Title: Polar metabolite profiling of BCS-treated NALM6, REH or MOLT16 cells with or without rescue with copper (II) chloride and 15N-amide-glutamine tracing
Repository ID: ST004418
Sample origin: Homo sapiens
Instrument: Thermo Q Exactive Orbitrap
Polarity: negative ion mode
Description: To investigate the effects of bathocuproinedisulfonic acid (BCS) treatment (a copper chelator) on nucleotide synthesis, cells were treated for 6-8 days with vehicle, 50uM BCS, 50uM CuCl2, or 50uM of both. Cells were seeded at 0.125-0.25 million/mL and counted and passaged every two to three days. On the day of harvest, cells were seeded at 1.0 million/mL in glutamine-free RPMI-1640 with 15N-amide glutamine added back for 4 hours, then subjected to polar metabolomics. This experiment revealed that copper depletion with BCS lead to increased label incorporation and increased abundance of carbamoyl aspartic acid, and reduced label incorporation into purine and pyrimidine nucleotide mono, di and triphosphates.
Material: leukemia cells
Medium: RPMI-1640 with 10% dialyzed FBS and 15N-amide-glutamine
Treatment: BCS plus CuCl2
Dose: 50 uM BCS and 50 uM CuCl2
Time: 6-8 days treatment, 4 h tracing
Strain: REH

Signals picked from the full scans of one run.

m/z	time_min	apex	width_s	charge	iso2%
360.027	7.37	2.5e5	5	-	-
319.048	7.37	2.4e5	4	-	-
166.016	7.37	2.4e5	10	-	-
407.064	7.37	2.2e5	4	-	-
307.068	7.37	2.2e5	6	-	-
134.051	7.37	2.1e5	7	-	-
381.971	7.37	2.1e5	6	-	-
292.012	7.37	2.1e5	4	-	-
317.052	7.37	2.0e5	6	-	-
408.047	7.37	2.0e5	6	-	-
342.095	7.37	1.9e5	4	-	-
202.037	7.37	1.9e5	7	-	-
91.030	7.37	1.9e5	9	-	-
199.026	7.37	1.9e5	6	-	-
255.063	7.37	1.8e5	7	-	-
82.041	7.37	1.8e5	7	-	-
170.011	7.37	1.8e5	21	-	-
193.036	7.37	1.7e5	9	-	-
72.993	7.37	1.7e5	9	-	-
233.031	7.39	1.6e6	7	1	-
87.009	7.39	1.4e6	10	-	-
112.990	7.39	1.1e6	9	-	-
71.014	7.39	1.0e6	9	-	-
190.037	7.39	8.7e5	9	-	-
83.014	7.39	6.5e5	9	-	-
117.021	7.39	5.7e5	9	-	-
88.004	7.39	4.5e5	9	-	-
88.988	7.39	4.5e5	9	-	-
98.025	7.39	4.0e5	9	-	-
74.025	7.39	3.4e5	10	-	-
201.053	7.39	3.4e5	19	-	-
86.025	7.39	3.3e5	9	-	-
133.016	7.39	3.3e5	9	-	-
273.073	7.39	3.1e5	7	-	-
96.960	7.39	2.6e5	9	-	-
188.021	7.39	2.1e5	7	-	-
254.016	7.39	2.0e5	5	-	-
401.057	7.39	2.0e5	9	-	-
100.041	7.39	1.7e5	9	-	-
85.030	7.42	1.6e6	9	-	-
161.011	7.42	1.2e6	10	-	-
103.004	7.42	6.0e5	9	-	-
102.020	7.42	4.0e5	9	-	-
113.998	7.42	3.5e5	7	-	-
131.000	7.42	2.8e5	9	-	-
353.037	7.42	2.4e5	9	-	-
118.016	7.42	2.1e5	9	-	-
151.063	7.42	1.7e5	6	-	-
296.476	7.42	1.7e5	6	-	-
94.981	7.44	2.7e6	18	-	-
106.997	7.44	2.5e5	16	-	-
305.033	7.46	2.1e6	3	-	-
278.013	7.46	5.9e5	7	1	-
304.036	7.46	5.1e5	3	-	-
126.907	7.46	5.0e5	12	-	-
228.997	7.46	4.4e5	4	1	-
319.988	7.46	3.2e5	11	-	-
405.029	7.46	2.3e5	7	-	-
229.987	7.49	2.3e6	6	-	-
275.014	7.49	2.1e6	3	-	-
228.014	7.49	1.9e6	3	1	19
274.001	7.49	1.4e6	3	-	-
308.982	7.49	6.8e5	6	-	-
275.980	7.49	6.5e5	3	-	-
276.988	7.49	6.0e5	6	-	-
269.040	7.49	5.6e5	3	1	-
303.975	7.49	4.8e5	3	-	-
245.972	7.49	4.0e5	3	-	-
245.016	7.49	2.5e5	3	-	-
232.975	7.49	2.5e5	3	-	-
261.982	7.49	2.3e5	3	-	-
233.982	7.49	2.0e5	3	-	-
350.976	7.54	2.2e6	3	-	-
99.009	7.54	1.5e6	9	-	-
112.990	7.54	7.0e5	9	-	-
71.014	7.54	5.3e5	9	-	-
103.004	7.54	3.4e5	7	-	-
100.041	7.54	2.6e5	10	-	-
76.970	7.54	2.1e5	9	-	-
72.993	7.54	2.1e5	7	-	-
102.020	7.54	2.0e5	9	-	-
96.009	7.54	1.9e5	9	-	-
88.988	7.56	5.4e5	9	-	-
88.004	7.56	5.4e5	9	-	-
278.013	7.56	4.8e5	9	-	-
74.025	7.56	4.0e5	10	-	-
129.032	7.56	3.5e5	9	-	-
86.025	7.56	3.2e5	9	-	-
85.005	7.56	3.0e5	9	-	-
245.040	7.56	2.5e5	9	-	-
91.030	7.56	2.3e5	9	-	-
97.041	7.56	1.9e5	7	-	-
95.025	7.56	1.8e5	7	-	-
144.032	7.56	1.7e5	22	-	-
81.046	7.56	1.7e5	7	-	-
333.019	7.58	1.7e6	9	1	-
390.038	7.58	1.0e6	8	-	-
289.030	7.58	9.6e5	8	-	-
462.079	7.58	2.6e5	8	-	-
275.014	7.59	2.4e6	6	1	-
